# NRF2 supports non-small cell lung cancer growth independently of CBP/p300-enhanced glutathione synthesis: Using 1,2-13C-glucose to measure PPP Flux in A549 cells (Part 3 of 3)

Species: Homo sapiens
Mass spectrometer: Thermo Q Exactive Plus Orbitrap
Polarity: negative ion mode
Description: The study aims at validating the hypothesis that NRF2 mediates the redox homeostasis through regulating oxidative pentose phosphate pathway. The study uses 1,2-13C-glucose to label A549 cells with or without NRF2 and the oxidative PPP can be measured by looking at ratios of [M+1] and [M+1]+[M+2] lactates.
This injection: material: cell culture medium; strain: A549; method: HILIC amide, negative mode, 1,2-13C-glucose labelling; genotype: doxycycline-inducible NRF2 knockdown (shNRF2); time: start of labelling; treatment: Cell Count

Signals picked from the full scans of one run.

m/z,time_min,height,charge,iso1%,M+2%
149.944,3.67,1.4e5,-,-,-
101.980,3.67,8.4e4,-,-,-
116.933,3.68,3.2e5,-,-,-
248.846,3.68,1.9e5,-,-,-
157.050,3.68,1.6e5,-,-,-
141.023,3.68,1.1e5,-,-,-
122.023,3.68,1.1e5,-,-,-
346.552,3.68,7.8e4,-,-,-
125.899,3.69,2.3e5,-,-,-
178.983,3.69,8.7e4,-,-,-
141.069,3.69,1.9e5,-,-,-
202.072,3.69,1.4e5,-,-,-
116.971,3.70,1.2e5,-,-,-
446.099,3.70,1.2e5,-,-,-
209.934,3.70,8.8e4,-,-,-
143.990,3.70,2.6e5,-,-,-
448.079,3.70,1.2e5,-,-,-
300.009,3.70,9.7e4,-,-,-
415.577,3.70,9.3e4,-,-,-
103.955,3.70,8.4e4,-,-,-
355.065,3.70,1.7e5,2,59,-
129.055,3.71,4.5e5,-,-,-
418.057,3.71,1.6e5,-,-,-
301.035,3.71,1.1e5,-,-,-
125.899,3.71,2.0e5,-,-,-
387.026,3.71,1.2e5,-,-,-
201.076,3.71,8.0e4,-,-,-
124.000,3.72,6.7e5,-,-,-
118.029,3.72,2.7e5,-,-,-
141.011,3.72,2.4e5,-,-,-
129.055,3.73,4.6e5,-,-,-
188.056,3.73,2.7e5,-,-,-
216.994,3.73,9.7e4,-,-,-
241.181,3.73,9.6e4,-,-,-
248.956,3.73,9.3e4,-,-,-
155.070,3.73,8.9e4,-,-,-
217.106,3.73,8.5e4,-,-,-
197.008,3.73,7.6e4,-,-,-
117.927,3.73,9.5e5,-,-,-
173.045,3.73,8.7e5,1,9,-
159.065,3.73,2.5e5,-,-,-
60.031,3.73,1.8e5,-,-,-
148.969,3.73,1.4e5,-,-,-
141.070,3.73,2.5e5,-,-,-
249.100,3.73,1.8e5,-,-,-
121.040,3.73,9.3e4,-,-,-
102.055,3.73,8.1e4,-,-,-
61.032,3.74,7.6e4,-,-,-
223.019,3.75,6.5e5,-,-,-
415.075,3.75,1.3e5,-,-,-
125.899,3.75,2.5e5,-,-,-
116.933,3.76,3.1e5,-,-,-
60.019,3.76,2.6e5,-,-,-
305.023,3.76,2.3e5,-,-,-
248.844,3.76,1.7e5,-,-,-
155.946,3.76,8.7e4,-,-,-
187.060,3.77,1.6e5,-,-,-
135.970,3.77,4.3e5,-,-,-
118.926,3.77,2.7e5,-,-,-
217.011,3.77,1.6e5,-,-,-
61.989,3.77,1.1e5,-,-,-
140.961,3.78,2.4e5,-,-,-
61.971,3.78,2.1e5,-,-,-
248.848,3.78,1.9e5,-,-,-
283.029,3.78,1.2e5,-,-,-
125.899,3.78,2.2e5,-,-,-
116.933,3.78,2.8e5,-,-,-
225.186,3.78,7.6e4,-,-,-
114.933,3.79,5.0e5,-,-,-
463.012,3.79,1.8e5,-,-,-
127.896,3.79,1.1e5,-,-,-
364.727,3.79,1.1e5,3,62,-
420.073,3.79,3.2e5,1,33,-
381.009,3.79,2.8e5,-,-,-
141.010,3.79,2.5e5,-,-,-
147.945,3.79,2.2e5,-,-,-
217.107,3.79,9.0e4,-,-,-
174.992,3.80,2.2e5,-,-,-
141.070,3.80,2.5e5,-,-,-
249.100,3.80,1.8e5,-,-,-
125.899,3.81,2.0e5,-,-,-
402.086,3.81,8.1e4,-,-,-
145.050,3.81,1.1e6,1,7,-
125.042,3.81,4.0e5,-,-,-
201.043,3.81,1.4e5,-,-,-
216.992,3.81,1.0e5,-,-,-
135.055,3.81,1.0e5,-,-,-
74.032,3.81,8.1e4,-,-,-
223.038,3.82,9.2e5,2,27,-
115.039,3.82,6.2e5,-,-,-
416.581,3.82,1.1e5,-,-,-
290.984,3.82,8.3e4,-,-,-
179.047,3.82,7.7e4,-,-,-
99.007,3.82,7.2e5,-,-,-
299.056,3.82,3.8e5,1,26,-
201.996,3.82,2.2e5,-,-,-
425.049,3.82,8.8e4,-,-,-
199.022,3.82,8.3e4,-,-,-
216.944,3.82,1.1e5,-,-,-
115.002,3.83,3.0e5,-,-,-
247.990,3.84,2.2e5,-,-,-
301.076,3.84,1.5e6,-,-,-
115.075,3.84,2.2e5,-,-,-
187.024,3.84,9.5e4,-,-,-
189.076,3.84,8.8e4,-,-,-
316.024,3.85,1.2e6,1,13,-
154.098,3.85,8.1e5,1,8,-
198.088,3.85,6.6e5,1,13,-
455.187,3.85,5.9e5,-,-,-
161.045,3.85,4.0e5,-,-,-
140.961,3.85,2.1e5,-,-,-
380.105,3.85,1.8e5,-,-,-
87.055,3.85,1.2e5,-,-,-
136.891,3.85,1.0e5,-,-,-
537.190,3.85,8.2e4,-,-,-
314.030,3.85,8.0e4,-,-,-
433.205,3.85,1.4e6,1,19,-
298.102,3.85,1.1e6,1,14,-
390.064,3.85,8.0e5,1,14,7
217.096,3.85,6.7e5,-,-,-
172.108,3.85,5.6e5,-,-,-
374.088,3.85,4.7e5,1,12,-
432.111,3.85,2.8e5,-,-,-
402.101,3.85,2.6e5,-,-,-
159.029,3.85,1.9e5,-,-,-
248.846,3.85,1.7e5,-,-,-
127.050,3.85,1.2e5,-,-,-
293.176,3.85,1.2e5,-,-,-
325.184,3.85,1.1e5,-,-,-
325.311,3.85,9.2e4,-,-,-
502.153,3.85,8.3e4,-,-,-
404.078,3.85,7.8e4,-,-,-
131.034,3.86,6.9e5,-,-,-
103.002,3.86,6.4e5,-,-,-
425.123,3.86,3.3e5,-,-,-
134.894,3.86,3.0e5,-,-,-
484.142,3.86,1.7e5,-,-,-
238.081,3.86,1.5e5,-,-,-
302.080,3.86,1.4e5,-,-,-
456.091,3.86,1.4e5,-,-,-
469.161,3.86,9.6e4,-,-,-
214.083,3.86,9.3e4,-,-,-
538.094,3.86,8.4e4,-,-,-
355.081,3.86,8.3e4,-,-,-
145.061,3.86,7.8e4,-,-,-
185.045,3.86,7.5e4,-,-,-
398.124,3.86,3.3e5,1,25,-
380.159,3.86,2.7e5,-,-,-
369.097,3.86,1.6e5,-,-,-
213.149,3.86,1.3e5,-,-,-
462.108,3.86,9.7e4,-,-,-
303.013,3.86,9.3e4,-,-,-
166.014,3.86,8.6e4,-,-,-
310.036,3.86,1.2e6,1,19,-
88.039,3.86,5.2e5,-,-,-
208.028,3.86,2.2e5,-,-,-
327.087,3.86,1.8e5,-,-,-
328.071,3.86,1.4e5,-,-,-
401.078,3.86,1.2e5,-,-,-
141.071,3.86,1.2e5,-,-,-
278.000,3.87,7.4e5,-,-,-
272.883,3.87,6.5e5,-,-,-
330.032,3.87,6.1e5,1,11,-
348.042,3.87,2.5e5,-,-,-
302.055,3.87,2.1e5,-,-,-
192.911,3.87,1.9e5,-,-,-
129.018,3.87,1.5e5,-,-,-
354.086,3.87,1.3e5,-,-,-
95.980,3.87,1.2e5,-,-,-
321.064,3.87,1.1e5,-,-,-
547.595,3.87,1.1e5,-,-,-
216.992,3.87,1.0e5,-,-,-
122.023,3.87,9.4e4,-,-,-
203.056,3.87,9.3e4,-,-,-
154.994,3.87,8.4e4,-,-,-
144.066,3.87,7.9e4,-,-,-
121.040,3.87,1.7e5,-,-,-
241.050,3.87,1.6e5,-,-,-
145.086,3.87,8.3e4,-,-,-
435.084,3.88,2.4e5,-,-,-
273.883,3.88,1.3e5,-,-,-
347.043,3.88,8.4e4,-,-,-
96.975,3.88,2.5e5,-,-,-
208.032,3.88,1.4e5,-,-,-
175.060,3.88,9.9e4,-,-,-
367.050,3.88,9.8e4,-,-,-
66.008,3.88,8.3e4,-,-,-
60.019,3.89,2.6e5,-,-,-
217.038,3.89,1.3e5,-,-,-
266.046,3.89,9.4e4,-,-,-
248.850,3.89,7.7e4,-,-,-
448.088,3.89,3.0e5,1,26,-
61.019,3.89,2.1e5,-,-,-
141.069,3.89,1.9e5,-,-,-
60.031,3.89,1.8e5,-,-,-
366.548,3.89,1.1e5,-,-,-
148.969,3.89,1.0e5,-,-,-
436.087,3.89,9.3e4,-,-,-
140.964,3.89,9.1e4,-,-,-
402.085,3.89,8.4e4,-,-,-
248.956,3.89,8.3e4,-,-,-
279.000,3.89,7.6e4,-,-,-
119.946,3.90,1.3e5,-,-,-
126.055,3.90,7.7e4,-,-,-
94.979,3.90,8.0e5,-,-,-
125.899,3.90,1.9e5,-,-,-
116.969,3.90,9.5e4,-,-,-
174.040,3.90,7.7e4,-,-,-
447.083,3.91,1.3e6,-,-,-
111.019,3.91,1.3e5,-,-,-
300.010,3.91,9.5e4,-,-,-
391.908,3.91,9.5e4,-,-,-
292.891,3.91,7.8e4,-,-,-
373.083,3.91,8.7e4,-,-,-
201.043,3.91,8.6e4,-,-,-
157.005,3.91,1.7e5,-,-,-
138.970,3.92,4.4e5,-,-,-
381.009,3.92,2.7e5,-,-,-
311.567,3.92,1.0e5,-,-,-
117.927,3.92,9.5e5,-,-,-
125.899,3.92,2.0e5,-,-,-
217.011,3.92,1.6e5,-,-,-
387.026,3.92,1.2e5,-,-,-
130.050,3.92,1.1e5,-,-,-
254.961,3.92,9.2e4,-,-,-
141.011,3.93,2.0e5,-,-,-
122.024,3.93,8.6e4,-,-,-
216.899,3.93,8.1e4,-,-,-
127.000,3.93,1.3e6,-,-,-
314.930,3.93,2.1e5,-,-,-
449.063,3.93,1.1e5,-,-,-
404.105,3.93,9.2e4,-,-,-
712.121,3.94,9.7e4,-,-,-
154.994,3.94,8.6e4,-,-,-
236.702,3.94,7.8e4,-,-,-
420.092,3.94,2.3e5,-,-,-
216.994,3.94,7.6e4,-,-,-
365.724,3.94,7.4e4,-,-,-
127.000,3.95,1.1e6,-,-,-
125.899,3.96,2.3e5,-,-,-
141.070,3.96,1.8e5,-,-,-
365.055,3.96,1.6e5,-,-,-
117.927,3.96,8.9e5,-,-,-
137.026,3.96,8.0e4,-,-,-
333.562,3.97,1.7e5,-,-,-
116.933,3.97,3.0e5,-,-,-
328.065,3.98,1.6e5,-,-,-
165.021,3.98,8.9e4,-,-,-
327.063,3.99,1.0e6,-,-,-
425.070,3.99,1.0e5,2,72,-
217.106,3.99,7.6e4,-,-,-
98.971,3.99,3.7e5,-,-,-
365.389,3.99,1.2e5,-,-,-
117.927,4.00,9.4e5,-,-,-
463.012,4.00,1.8e5,-,-,-
173.003,4.00,1.5e5,-,-,-
350.861,4.00,1.0e5,-,-,-
96.975,4.00,6.3e5,-,-,-
125.899,4.00,2.8e5,-,-,-
121.040,4.00,1.5e5,-,-,-
249.099,4.01,1.6e5,-,-,-
196.902,4.01,1.5e5,-,-,-
195.905,4.02,5.6e5,-,-,-
118.926,4.02,2.7e5,-,-,-
456.996,4.02,1.5e5,-,-,-
355.978,4.02,1.4e5,-,-,-
116.933,4.02,3.4e5,-,-,-
146.045,4.02,1.0e5,-,-,-
339.327,4.02,8.1e4,-,-,-
217.011,4.03,1.5e5,-,-,-
317.030,4.03,7.6e4,-,-,-
130.991,4.03,1.8e5,-,-,-
140.961,4.03,1.8e5,-,-,-
248.846,4.03,1.5e5,-,-,-
233.978,4.03,9.9e4,-,-,-
233.924,4.03,9.4e4,-,-,-
185.045,4.03,7.6e4,-,-,-
342.567,4.03,4.6e5,1,13,-
95.951,4.03,2.5e5,-,-,-
417.575,4.03,1.5e5,-,-,-
209.040,4.03,9.4e4,-,-,-
428.063,4.03,7.9e4,-,-,-
352.058,4.03,7.8e4,-,-,-
181.034,4.03,7.6e4,-,-,-
313.931,4.04,6.3e5,-,-,-
418.076,4.04,1.8e5,-,-,-
277.713,4.04,8.9e4,-,-,-
538.998,4.04,8.1e4,-,-,-
74.023,4.04,1.5e5,-,-,-
286.912,4.04,1.4e5,-,-,-
116.971,4.04,9.6e4,-,-,-
155.946,4.04,7.7e4,-,-,-
343.068,4.05,2.2e5,-,-,-
423.589,4.05,1.4e5,2,51,-
116.933,4.05,3.0e5,-,-,-
154.994,4.06,9.0e4,-,-,-
125.899,4.06,2.3e5,-,-,-
146.907,4.06,1.8e5,-,-,-
141.010,4.06,1.8e5,-,-,-
274.880,4.06,9.3e4,-,-,-
216.899,4.06,8.2e4,-,-,-
315.928,4.07,9.9e4,-,-,-
403.079,4.07,8.0e4,-,-,-
370.402,4.07,1.2e5,-,-,-
122.023,4.07,9.6e4,-,-,-
116.933,4.08,3.3e5,-,-,-
217.011,4.08,1.8e5,-,-,-
292.946,4.08,1.6e5,-,-,-
232.979,4.08,8.1e5,-,-,-
127.896,4.08,1.5e5,-,-,-
99.924,4.08,1.3e5,-,-,-
197.993,4.08,1.3e5,-,-,-
209.934,4.08,8.8e4,-,-,-
367.040,4.09,1.6e5,2,48,-
328.066,4.09,7.9e4,-,-,-
125.899,4.10,2.7e5,-,-,-
402.578,4.10,1.9e5,-,-,-
200.023,4.10,9.5e4,-,-,-
174.961,4.10,9.1e4,-,-,-
121.040,4.10,1.6e5,-,-,-
96.968,4.10,1.5e5,-,-,-
127.000,4.11,9.3e5,-,-,-
141.070,4.11,1.7e5,-,-,-
249.100,4.11,1.6e5,-,-,-
342.051,4.11,1.2e5,2,37,-
198.990,4.11,1.2e5,-,-,-
101.980,4.11,1.2e5,-,-,-
371.052,4.11,8.4e4,-,-,-
217.106,4.11,7.6e4,-,-,-
145.061,4.11,2.8e5,-,-,-
255.196,4.11,1.1e5,-,-,-
122.023,4.11,8.9e4,-,-,-
357.052,4.12,2.6e5,2,31,-
118.050,4.12,1.5e5,-,-,-
237.364,4.12,1.3e5,3,49,-
412.957,4.12,8.8e4,-,-,-
142.974,4.12,5.8e5,-,-,-
238.994,4.12,1.5e5,-,-,-
159.964,4.12,9.5e4,-,-,-
195.050,4.12,9.2e4,-,-,-
152.046,4.12,8.6e4,-,-,-
164.937,4.12,8.3e4,-,-,-
314.980,4.13,4.2e5,1,10,-
221.030,4.13,2.2e5,-,-,-
151.062,4.13,1.4e5,-,-,-
162.939,4.13,7.7e5,-,-,-
237.030,4.13,3.0e5,-,-,-
143.990,4.13,2.4e5,-,-,-
375.027,4.13,2.0e5,2,38,-
396.983,4.13,1.4e5,-,-,-
139.974,4.13,1.3e5,-,-,-
366.002,4.13,1.3e5,-,-,-
169.072,4.13,1.1e5,-,-,-
363.578,4.13,7.8e4,-,-,-
270.935,4.13,7.8e4,-,-,-
312.059,4.14,8.1e4,-,-,-
141.010,4.15,1.6e5,-,-,-
409.591,4.15,8.0e4,-,-,-
125.899,4.15,2.4e5,-,-,-
320.997,4.15,9.3e4,-,-,-
121.040,4.16,1.4e5,-,-,-
104.034,4.16,1.3e5,-,-,-
242.051,4.17,3.4e5,-,-,-
62.003,4.17,2.1e5,-,-,-
216.991,4.17,8.7e4,-,-,-
234.976,4.17,8.3e4,-,-,-
134.864,4.17,7.9e4,-,-,-
96.959,4.18,1.4e6,-,-,-
179.055,4.18,1.3e6,1,7,-
330.032,4.18,2.9e5,-,-,-
328.236,4.18,1.6e5,-,-,-
278.000,4.18,5.0e5,-,-,-
173.957,4.18,4.7e5,-,-,-
215.032,4.18,4.1e5,-,-,-
116.933,4.18,3.5e5,-,-,-
217.029,4.18,1.7e5,-,-,-
350.028,4.18,9.8e4,-,-,-
278.981,4.18,7.9e4,-,-,-
131.045,4.19,1.5e5,-,-,-
119.528,4.19,1.1e5,-,-,-
222.061,4.19,1.1e5,-,-,-
391.908,4.19,9.1e4,-,-,-
130.991,4.19,1.5e5,-,-,-
410.050,4.19,1.4e5,-,-,-
371.399,4.19,8.3e4,-,-,-
125.899,4.19,2.4e5,-,-,-
313.931,4.20,6.4e5,-,-,-
339.904,4.20,1.6e5,-,-,-
140.961,4.20,1.4e5,-,-,-
410.575,4.20,1.4e5,-,-,-
141.011,4.20,1.2e5,-,-,-
209.934,4.20,8.1e4,-,-,-
155.070,4.20,7.4e4,-,-,-
163.519,4.20,8.6e5,2,21,-
350.860,4.20,1.8e5,1,36,-
315.928,4.20,7.7e4,-,-,-
160.892,4.21,3.6e5,-,-,-
158.892,4.21,2.6e5,-,-,-
276.931,4.21,1.6e5,-,-,-
246.936,4.21,9.4e4,-,-,-
